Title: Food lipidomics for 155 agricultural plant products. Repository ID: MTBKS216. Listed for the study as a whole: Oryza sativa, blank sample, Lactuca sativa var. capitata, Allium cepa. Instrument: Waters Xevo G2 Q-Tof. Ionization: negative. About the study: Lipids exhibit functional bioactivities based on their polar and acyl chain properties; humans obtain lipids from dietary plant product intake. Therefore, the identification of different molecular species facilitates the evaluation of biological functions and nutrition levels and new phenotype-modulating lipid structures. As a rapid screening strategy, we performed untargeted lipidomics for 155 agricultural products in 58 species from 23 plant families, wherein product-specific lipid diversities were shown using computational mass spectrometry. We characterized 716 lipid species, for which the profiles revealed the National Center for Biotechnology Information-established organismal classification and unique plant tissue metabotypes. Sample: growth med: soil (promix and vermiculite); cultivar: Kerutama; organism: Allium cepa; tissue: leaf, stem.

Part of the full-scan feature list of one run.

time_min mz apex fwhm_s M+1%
4.31 967.5043 1.5e3 4 -
4.33 746.5698 4.6e3 5 -
4.35 766.5398 7.3e3 6 -
4.37 816.5587 3.6e3 8 -
4.37 854.5847 3.4e3 8 61
4.37 789.5280 2.7e3 5 -
4.37 713.5119 2.1e3 10 -
4.37 728.5265 1.5e3 7 -
4.37 768.5454 1.1e3 10 -
4.39 799.5573 1.4e4 4 41
4.39 728.5195 1.8e3 10 -
4.39 913.5380 8.5e2 7 -
4.40 411.3837 5.9e3 6 29
4.42 989.6384 1.7e3 6 -
4.42 1317.8986 1.4e3 6 -
4.45 1066.4933 5.9e3 8 51
4.45 941.4876 2.8e3 8 69
4.45 716.5293 2.2e3 8 33
4.45 992.5343 1.1e3 9 -
4.45 983.5077 1.0e3 6 -
4.45 197.8072 8.9e2 6 -
4.47 951.5131 4.1e5 7 75
4.47 965.5281 9.5e3 6 95
4.47 716.5210 1.7e3 5 41
4.47 1095.3814 9.8e2 7 77
4.47 1003.5487 8.4e2 6 -
4.48 968.5067 3.5e3 8 -
4.48 970.5076 1.8e3 7 21
4.50 1065.4905 6.3e3 8 -
4.50 1003.4703 1.3e3 3 -
4.53 804.5773 6.1e3 12 58
4.53 585.4886 4.6e3 6 35
4.53 631.4985 1.9e3 4 53
4.53 816.5582 1.3e3 6 -
4.53 180.8386 1.2e3 15 -
4.55 825.5730 8.3e3 5 53
4.55 828.5769 1.6e3 8 -
4.55 803.5688 1.5e3 14 -
4.55 842.5632 1.2e3 7 53
4.55 817.5735 8.5e2 9 -
4.57 815.5446 1.7e3 6 -
4.60 742.5383 1.3e4 5 49
4.61 601.4820 6.0e3 5 34
4.61 965.6338 1.2e3 4 -
4.61 732.5934 8.6e2 6 51
4.63 830.5914 1.3e4 10 50
4.65 768.5597 2.1e3 8 48
4.65 109.0396 1.1e3 8 -
4.65 820.5657 8.9e2 11 -
4.65 768.5525 2.1e3 6 47
4.65 801.5695 1.6e3 4 -
4.65 762.6014 1.5e3 5 49
4.66 367.3603 2.8e3 5 -
4.66 832.6027 1.7e3 3 -
4.68 581.5263 3.3e3 5 41
4.68 765.6192 1.5e3 8 67
4.72 951.5103 1.8e4 7 91
4.72 493.4617 2.4e3 4 30
4.72 990.5343 1.1e3 2 -
4.72 1065.4877 1.0e3 4 98
4.72 968.5059 9.2e2 6 -
4.73 951.5130 2.0e4 3 83
4.73 774.6002 9.9e3 6 50
4.73 178.8444 1.6e3 7 -
4.73 969.5064 9.8e2 5 -
4.76 885.5527 2.6e3 6 49
4.79 827.5854 2.6e3 6 54
4.79 877.6380 2.0e3 4 -
4.79 852.6150 1.9e3 4 -
4.79 109.0416 9.7e2 2 -
4.79 974.6255 1.6e3 4 61
4.79 158.9766 1.0e3 14 -
4.79 913.6073 1.0e3 4 -
4.80 860.6457 6.2e3 4 56
4.80 850.6190 4.0e3 5 53
4.80 878.6351 1.3e3 4 -
4.80 853.6224 8.7e2 5 -
4.81 814.6424 3.2e3 4 38
4.81 912.6091 1.3e3 4 -
4.81 741.5479 1.3e3 6 58
4.81 853.6082 1.3e3 3 37
4.82 857.6062 1.2e3 11 -
4.83 178.8418 2.3e3 18 -
4.83 856.6030 2.2e3 6 -
4.83 471.3840 1.1e3 5 -
4.83 671.4705 9.6e2 2 34
4.84 802.5621 1.7e3 5 -
4.84 100.9335 1.3e3 25 -
4.86 493.4644 1.3e3 3 -
4.87 876.5486 1.2e3 3 -
4.88 776.6176 1.5e4 5 52
4.88 874.5953 1.4e3 7 49
4.88 759.6097 9.0e2 3 -
4.88 758.6009 8.6e2 6 -
4.89 874.5779 1.3e3 7 -
4.89 876.5363 9.6e2 4 -
4.90 450.3470 1.1e3 2 31
4.91 935.5138 3.2e3 6 77
4.91 951.5008 8.7e2 3 -
4.93 788.6123 1.4e3 5 -
4.95 613.5201 1.4e4 4 36
4.95 659.5272 6.9e3 4 47
4.95 832.6135 1.4e3 7 -
4.95 788.6231 1.3e3 6 -
4.98 542.4959 9.3e3 6 36
4.98 832.6009 9.7e2 8 -
4.99 588.4976 2.6e3 4 -
4.99 999.5210 8.5e2 16 37
5.01 997.5210 1.6e3 11 -
5.03 803.5698 1.0e3 3 -
5.04 874.6681 1.7e3 2 -
5.04 998.5238 1.6e3 12 -
5.04 864.6286 1.4e3 4 66
5.04 770.5723 6.8e3 5 46
5.04 760.6262 3.3e3 7 -
5.04 864.6391 1.2e3 4 79
5.05 953.5289 2.7e3 6 84
5.05 866.6403 1.4e3 2 -
5.05 957.5227 8.5e2 2 -
5.06 874.6555 1.0e3 2 -
5.06 761.6237 2.2e3 4 38
5.06 998.5142 1.5e3 3 -
5.10 970.5273 4.4e3 9 -
5.10 195.8112 8.5e2 7 -
5.10 790.6339 2.0e3 4 59
5.10 859.6262 2.0e3 4 -
5.10 997.5264 1.2e3 3 -
5.11 671.4713 1.0e3 3 33
5.11 998.5143 9.5e2 3 -
5.12 802.6380 1.1e3 2 -
5.12 972.5363 1.6e3 3 -
5.13 609.5593 3.7e3 3 -
5.13 158.9754 1.1e3 6 -
5.13 969.5246 5.8e3 8 -
5.13 971.5252 2.4e3 10 -
5.13 858.6263 2.3e3 7 -
5.13 883.5457 1.5e3 3 89
5.13 109.0397 1.2e3 3 -
5.14 842.5909 2.0e3 7 68
5.14 610.5620 1.4e3 3 26
5.14 998.5281 8.5e2 5 -
5.14 802.6316 2.6e3 4 57
5.15 981.5320 1.1e3 13 -
5.15 698.5979 1.1e3 6 -
5.18 928.5063 2.0e3 5 -
5.18 930.5170 1.0e3 9 -
5.18 395.3878 9.2e2 3 -
5.20 1081.4136 2.0e3 7 -
5.20 197.8086 1.2e3 24 -
5.20 982.5305 1.2e3 9 -
5.22 937.5351 5.4e5 7 75
5.22 951.5501 1.4e4 7 80
5.22 938.7069 5.4e3 7 -
5.22 937.7755 5.4e3 6 -
5.22 989.5050 2.6e3 9 81
5.22 927.5059 2.2e3 12 93
5.22 195.8116 1.1e3 12 -
5.22 1038.4555 9.5e2 10 84
5.24 954.5351 5.1e3 10 -
5.24 938.8051 2.0e3 9 -
5.26 888.6812 2.9e3 7 -
5.26 1082.4174 1.1e3 10 -
5.28 1051.5122 5.5e3 11 92
5.28 987.5619 1.5e3 11 82
5.28 842.6795 1.0e3 9 -
5.29 955.5308 3.1e3 14 54
5.29 976.5556 2.3e3 12 93
5.29 975.5641 2.1e3 11 -
5.29 842.6707 1.2e3 7 -
5.31 1005.5376 9.1e2 6 -
5.32 878.6441 1.0e3 6 -
5.33 879.6395 1.3e3 5 -
5.33 880.6534 9.6e2 6 -
5.35 804.6511 4.4e3 5 47
5.36 499.4174 1.2e4 5 34
5.36 691.5862 1.4e3 4 -
5.38 717.6021 2.1e3 5 44
5.38 654.6070 1.5e3 5 -
5.38 180.8403 1.4e3 12 -
5.38 701.6176 1.4e3 5 -
5.38 814.5882 1.7e3 6 74
5.38 692.5788 1.0e3 5 52
5.39 842.5954 2.3e3 14 -
5.39 690.5825 2.0e3 5 -
5.42 702.5841 9.5e2 3 -
5.42 843.6073 1.2e3 10 63
5.42 729.6063 1.0e3 2 -
5.42 862.6419 9.6e2 4 -
5.42 574.4758 1.6e3 2 -
5.42 843.5927 1.1e3 14 -
5.42 826.5821 1.0e3 2 -
5.42 796.5884 8.4e2 8 -
5.43 712.6068 1.1e3 5 36
5.43 561.4543 3.3e3 4 50
5.43 870.6637 2.6e3 5 53
5.43 860.6386 1.4e3 6 65
5.43 783.5994 8.4e2 4 -
5.44 515.4479 6.5e3 4 38
5.44 573.4555 3.7e3 4 -
5.44 811.6241 1.6e3 6 58
5.44 765.6219 1.4e3 6 65
5.44 974.7265 1.1e3 4 41
5.44 801.6017 8.6e2 5 -
5.45 856.6096 9.5e2 12 -
5.47 606.5039 2.9e3 5 45
5.48 570.5262 3.6e4 5 41
5.48 616.5311 1.4e4 5 47
5.48 1000.7409 2.0e3 7 58
5.48 902.6929 1.5e3 5 -
5.52 951.5386 9.8e2 4 64
5.54 937.5373 3.4e4 6 74
5.54 798.6031 9.5e3 8 51
5.54 954.5256 1.9e3 11 -
5.54 927.5042 1.6e3 6 78
5.54 977.5505 1.1e3 7 49
5.55 1051.5123 2.0e3 7 89
5.55 975.5653 9.5e2 8 -
5.57 531.4415 4.5e3 5 46
5.61 701.6096 9.9e2 4 -
5.62 684.6161 4.4e3 5 45
5.62 637.5856 1.2e3 4 -
5.62 674.5871 1.2e3 4 64
5.63 856.6220 1.7e3 5 33
5.63 195.8101 8.6e2 3 -
5.63 883.6474 1.1e3 3 -
5.64 871.6246 2.1e3 3 49
5.64 100.9331 1.6e3 39 -
5.64 842.5969 2.0e3 9 -
5.64 855.6339 1.8e3 5 -
5.65 881.6525 6.5e3 4 52
5.65 779.5765 9.0e2 2 -
5.67 726.6266 9.0e3 5 45
5.67 716.5980 5.0e3 5 52
5.67 743.6168 3.8e3 5 -
5.68 680.6177 4.7e3 4 42
5.68 840.6042 4.7e3 5 49
5.68 681.6186 2.4e3 3 24
5.68 778.5864 1.9e3 4 -
5.69 680.6218 4.1e3 5 49
5.70 976.7385 2.1e3 6 74
5.70 744.6207 1.6e3 6 -
5.71 886.6526 9.3e2 7 -
5.72 797.6059 2.6e3 7 -
5.72 158.9753 1.6e3 24 -
5.72 968.6720 1.2e3 5 -
5.72 109.0421 9.3e2 2 -
5.73 981.7166 8.8e2 4 -
5.74 870.7025 2.4e3 4 52
5.74 933.6960 2.1e3 3 55
5.74 824.6192 2.0e3 6 -
5.74 969.6723 1.2e3 4 -
5.74 909.6838 8.7e2 5 -
5.74 906.6764 3.6e3 2 -
5.74 1030.6860 1.4e3 4 66
5.75 916.7093 5.7e3 5 64
5.75 825.6252 1.2e3 4 -
5.75 423.4200 4.7e3 5 36
5.75 906.6831 3.9e3 5 61
5.76 424.4229 1.8e3 4 22
5.76 769.6390 9.8e2 4 -
5.77 856.6085 1.2e3 6 -
5.77 870.6250 3.7e3 25 -
5.78 812.6178 6.3e3 6 62
5.79 869.6547 1.2e3 4 -
5.80 814.6321 1.0e3 6 -
5.80 1069.7072 9.8e2 2 79
5.81 557.4587 5.9e3 5 41
5.81 545.4587 1.5e3 4 44
5.81 1007.7383 1.4e3 4 66
5.82 938.5345 9.0e2 2 -
5.82 1080.7413 3.6e3 7 36
5.82 871.6282 1.8e3 19 -
5.82 1079.7398 5.3e3 4 52
5.82 766.6667 1.2e3 5 -
5.83 556.5095 2.4e3 4 41
5.83 869.6434 8.6e2 2 -
5.83 842.6139 3.9e3 6 55
5.84 847.6198 1.1e3 6 -
5.86 728.6414 9.7e3 4 39
5.86 682.6357 5.9e3 5 42
5.86 718.6106 5.7e3 6 44
5.86 831.6359 3.1e3 7 33
5.86 745.6304 2.9e3 7 -
5.86 780.6049 1.6e3 6 -
5.86 698.6303 1.4e3 4 38
5.86 781.5980 9.0e2 7 66
5.88 857.6512 7.9e3 7 56
5.88 423.4210 3.8e3 6 -
5.88 109.0402 1.2e3 9 -
5.90 527.4472 3.9e4 6 41
5.90 603.5201 2.4e3 4 -
5.92 710.6287 6.9e3 8 49
5.92 727.6185 2.4e3 6 -
5.92 110.0397 9.6e2 9 -
5.93 158.9759 1.2e3 11 -
5.93 664.6243 1.2e3 6 -
5.95 601.4838 1.3e4 6 -
5.95 883.6690 7.2e3 7 73
5.95 176.8422 2.5e3 9 -
5.95 180.8394 1.5e3 9 -
5.95 875.6455 1.4e3 5 -
5.95 874.6487 1.3e3 8 -
5.99 543.4802 1.7e4 8 42
5.99 589.4846 1.3e4 7 40
5.99 598.5562 8.8e3 6 44
5.99 644.5624 3.9e3 7 51
5.99 845.6545 2.3e3 8 45
5.99 579.4563 1.8e3 7 -
6.03 826.6328 1.7e4 9 52
6.03 983.7354 2.0e3 6 51
6.05 764.6080 2.7e3 13 58
6.06 559.4731 2.9e4 6 43
6.08 869.5604 1.5e4 7 64
6.08 703.6298 8.5e2 7 -
6.11 712.6451 7.8e3 6 45
6.11 702.6142 2.5e3 6 -
6.11 585.4888 2.2e3 7 -
6.11 704.6234 1.3e3 7 -
6.12 729.6389 1.7e3 5 35
6.16 744.6308 2.2e3 7 49
6.16 771.6457 1.3e3 6 61
6.17 859.6673 1.5e4 6 61
6.17 849.6405 2.9e3 7 42
6.17 868.6392 1.5e3 6 -
6.17 708.6508 1.3e3 5 68
6.17 871.6267 1.0e3 5 -
6.18 754.6574 2.5e3 6 67
6.19 158.9750 1.3e3 12 -
6.19 724.6497 1.1e3 7 -
6.20 797.6583 2.8e3 5 40
6.22 795.6312 3.6e3 5 -
6.23 870.6255 2.4e3 4 -
6.23 557.4951 1.9e3 5 -
6.23 603.4993 1.6e3 4 -
6.23 749.6226 2.5e3 4 41
6.23 748.6196 1.6e3 5 -
6.24 796.6272 2.0e3 4 -
6.24 871.6097 1.4e3 4 -
6.25 785.5964 1.3e3 3 59
6.26 870.5574 1.4e3 4 -
6.26 671.4687 8.8e2 8 66
6.26 885.6836 1.6e3 7 -
6.27 885.6706 1.3e3 2 -
6.28 841.6516 2.0e3 5 -
6.29 840.6470 4.3e3 6 -
6.29 197.8090 1.1e3 4 -
6.29 195.8112 8.6e2 7 -
6.30 158.9770 1.0e3 9 -
6.30 870.6249 2.2e3 3 -
6.30 1057.7512 1.3e3 5 80
6.30 886.6851 8.8e2 7 -
6.31 573.4909 3.3e3 4 50
6.32 798.6627 9.4e2 3 -
6.33 747.6415 9.5e2 7 -
6.34 585.4884 8.2e3 5 47
6.34 746.6427 2.5e3 5 74
6.34 726.6594 1.8e3 6 36
6.34 584.5393 1.8e3 5 -
6.34 710.6598 1.4e3 5 61
6.35 756.6714 2.8e3 7 54
6.35 773.6597 1.0e3 4 73
6.36 710.6704 1.7e3 4 51
6.37 871.6422 1.3e3 7 43
6.38 870.6271 1.8e3 6 65
6.41 451.4521 9.8e3 7 29
6.42 555.4779 3.8e4 6 40
6.42 738.6571 2.3e3 5 34
6.45 630.5409 5.5e3 5 37
6.45 629.5118 3.8e3 6 -
6.50 571.5092 3.7e4 6 45
6.50 617.5148 3.5e4 6 41
6.50 607.4871 3.7e3 6 59
6.52 854.6643 5.4e3 9 69
6.52 585.4887 1.5e3 7 -
6.56 747.4915 2.7e3 5 -
6.57 587.5037 3.2e4 5 46
6.57 650.5006 1.5e3 4 30
6.58 748.4847 1.4e3 5 -
6.58 623.4850 9.2e2 4 -
6.59 730.6469 1.6e3 4 -
6.60 740.6767 3.5e3 5 42
6.60 671.4651 9.7e2 14 -
6.61 731.6472 1.2e3 3 -
6.64 887.6993 1.5e3 5 81
6.64 826.7062 1.9e3 2 -
6.65 1443.9329 1.5e3 4 83
6.65 695.4728 8.5e2 2 -
6.67 825.6959 3.2e3 4 79
6.67 888.7016 9.6e2 2 -
6.68 671.4593 8.5e2 4 -
6.68 887.6917 8.5e2 2 -
6.69 158.9750 1.3e3 16 -
6.69 870.6188 1.2e3 4 -
6.70 100.9333 1.6e3 4 -
6.70 848.5973 1.3e3 4 61
6.72 195.8117 1.1e3 13 -
6.73 631.5315 1.2e3 4 35
6.76 870.6279 1.1e3 3 -
6.77 671.4678 1.6e3 6 -
6.77 621.5084 1.1e3 2 -
